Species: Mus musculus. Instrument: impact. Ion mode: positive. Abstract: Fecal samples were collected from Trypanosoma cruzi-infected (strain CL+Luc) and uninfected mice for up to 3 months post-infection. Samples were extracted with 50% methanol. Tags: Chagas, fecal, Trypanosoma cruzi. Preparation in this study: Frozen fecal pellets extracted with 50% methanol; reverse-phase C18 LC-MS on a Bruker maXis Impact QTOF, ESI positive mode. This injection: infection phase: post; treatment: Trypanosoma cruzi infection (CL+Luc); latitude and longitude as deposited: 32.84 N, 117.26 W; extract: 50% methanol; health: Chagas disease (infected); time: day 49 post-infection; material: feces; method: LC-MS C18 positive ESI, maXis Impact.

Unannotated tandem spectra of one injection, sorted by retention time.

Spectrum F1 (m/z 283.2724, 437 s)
strong (>30%): 69.076 81.076 83.091 93.075 95.091 97.070 97.106 107.091 109.106 111.086 121.106 135.122 139.116 149.137

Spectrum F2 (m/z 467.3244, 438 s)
strong (>30%): 317.247
medium (5-30%): 151.081 194.131 318.253 465.298
weak (<5%): 173.060 275.199 319.251 339.224 357.233 464.312

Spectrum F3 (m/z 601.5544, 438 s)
strong (>30%): 247.245 265.256 283.266
medium (5-30%): 135.121 139.116 149.137 153.131 163.153 167.147 181.162 213.188 248.249 266.259 284.269

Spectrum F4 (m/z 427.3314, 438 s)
strong (>30%): 151.080
medium (5-30%): 152.084 165.096 177.095 191.110 205.126 339.222 357.234
weak (<5%): 123.122 135.123 192.112 340.227 358.238 375.244

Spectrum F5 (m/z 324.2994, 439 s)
strong (>30%): 67.061 81.075 95.091 109.106 306.283
medium (5-30%): 79.061 91.060 93.075 105.075 107.091 121.105 123.122 133.105 307.269

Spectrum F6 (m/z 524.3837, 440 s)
strong (>30%): 184.077
medium (5-30%): 104.112 125.004 185.081 341.308
weak (<5%): 86.102 105.116 131.077 173.023 258.114 342.310 489.324 489.822 506.362

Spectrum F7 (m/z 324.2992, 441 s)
strong (>30%): 81.076 93.076 95.091 109.107 306.283
medium (5-30%): 62.067 67.061 79.060 105.075 107.090 121.106 123.121 133.105 307.269

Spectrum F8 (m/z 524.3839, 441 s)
strong (>30%): 184.078
medium (5-30%): 104.112 125.004 185.080 341.309
weak (<5%): 86.102 88.045 105.115 258.113 342.312 489.327 489.824 506.361 507.365

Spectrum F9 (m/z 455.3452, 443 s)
strong (>30%): 115.041 121.106 123.119 135.121 363.291 453.265
medium (5-30%): 107.089 149.100 165.095 175.151

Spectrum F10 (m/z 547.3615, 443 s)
strong (>30%): 104.112 117.095 184.077 487.281
medium (5-30%): 146.986 157.127 341.305 375.203 488.286 508.341 518.342 518.856 523.332 545.358

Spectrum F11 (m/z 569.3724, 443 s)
strong (>30%): 103.045 117.097 165.095 175.138 361.195 419.228 477.265 535.310 540.365
medium (5-30%): 81.080 233.179 389.254 478.267 541.371

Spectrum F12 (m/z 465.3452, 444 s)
strong (>30%): 165.096 189.131 294.316
medium (5-30%): 98.989 109.106 135.124 149.102 151.082 165.063 295.320 312.328 381.280 427.360 463.294

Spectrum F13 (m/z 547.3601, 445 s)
strong (>30%): 104.111 184.078 487.281
medium (5-30%): 87.051 103.044 117.095 341.309 375.201 433.238 488.287 511.335 518.857 523.339 545.360

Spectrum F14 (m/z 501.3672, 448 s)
strong (>30%): 499.377
medium (5-30%): 107.091 166.091 196.100 208.100 321.242 341.309 461.268 462.274 467.315 498.347 499.297

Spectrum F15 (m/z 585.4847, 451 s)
strong (>30%): 279.235 583.360 583.860
medium (5-30%): 95.090 123.122 131.076 135.121 243.214 253.218 261.224 280.240 297.244 547.349 547.853

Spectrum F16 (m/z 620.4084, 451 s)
strong (>30%): 131.076 321.244 540.003 584.380
medium (5-30%): 103.045 117.096 175.138 322.245 371.216 455.983 477.995 558.017 584.877 617.402

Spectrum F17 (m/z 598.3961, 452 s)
strong (>30%): 117.096 131.074 175.137 562.369 563.371 569.386
medium (5-30%): 99.086 233.178 279.238 361.183 389.249 457.331 562.876 569.880

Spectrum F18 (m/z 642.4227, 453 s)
strong (>30%): 87.048 117.095 131.072 133.089 165.093 175.138 233.180 469.366 613.410 613.913 623.364
medium (5-30%): 277.220 391.192 640.433

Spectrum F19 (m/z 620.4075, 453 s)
strong (>30%): 99.084 103.045 117.095 175.137 233.175 313.200 321.244 405.212 477.998 540.009 584.385 591.384 591.891 617.434

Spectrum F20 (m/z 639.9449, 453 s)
strong (>30%): 103.043 117.095 131.075 165.096 175.137 233.175 606.902 613.414 636.424 636.923
medium (5-30%): 157.126 158.080 176.139 606.382

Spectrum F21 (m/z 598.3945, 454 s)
strong (>30%): 117.096
medium (5-30%): 87.050 103.045 123.051 175.136 303.143 313.206 361.186 371.244 419.223 477.268 569.385 569.874 593.357

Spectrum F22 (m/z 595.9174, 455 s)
strong (>30%): 99.086 103.045 117.096 157.127 175.138 233.180 303.144 419.230 569.379 593.360
medium (5-30%): 147.069 175.061 361.184 457.333

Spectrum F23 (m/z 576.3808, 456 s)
strong (>30%): 87.049 103.046 117.097 157.126 175.136 276.067 375.209 433.244 491.286 547.370 547.876 549.322
medium (5-30%): 233.181 573.342

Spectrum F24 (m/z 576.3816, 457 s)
strong (>30%): 99.086 103.044 117.096 157.127 175.138 184.079 313.202 317.161 375.198 433.242 491.292 547.363 547.864 549.325

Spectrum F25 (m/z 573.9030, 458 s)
strong (>30%): 115.080 117.095 161.085 175.138 255.155 276.069 313.200 317.161 375.202 433.244 491.282 547.369 547.865 550.337

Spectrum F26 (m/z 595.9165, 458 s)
strong (>30%): 87.050 103.045 117.098 175.136 215.153 309.242 361.186 419.233 462.272 535.305 569.382 592.400 592.888 593.398

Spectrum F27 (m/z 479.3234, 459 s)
strong (>30%): 109.107 187.042 315.229 341.309 395.258 396.257
medium (5-30%): 81.075 139.116 165.094 175.151 327.195 477.327

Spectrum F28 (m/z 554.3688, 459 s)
strong (>30%): 115.079 117.094 175.136 255.161 331.180 505.302 525.353 525.856 526.362
medium (5-30%): 117.061 131.075 157.128 389.241 552.357

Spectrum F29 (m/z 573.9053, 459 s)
strong (>30%): 117.099 133.088 175.136 269.253 276.068 375.197 389.254 491.292 547.361 572.352

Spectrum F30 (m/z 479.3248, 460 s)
strong (>30%): 165.095 327.197 341.309 395.259
medium (5-30%): 175.112 184.074 187.040 327.161
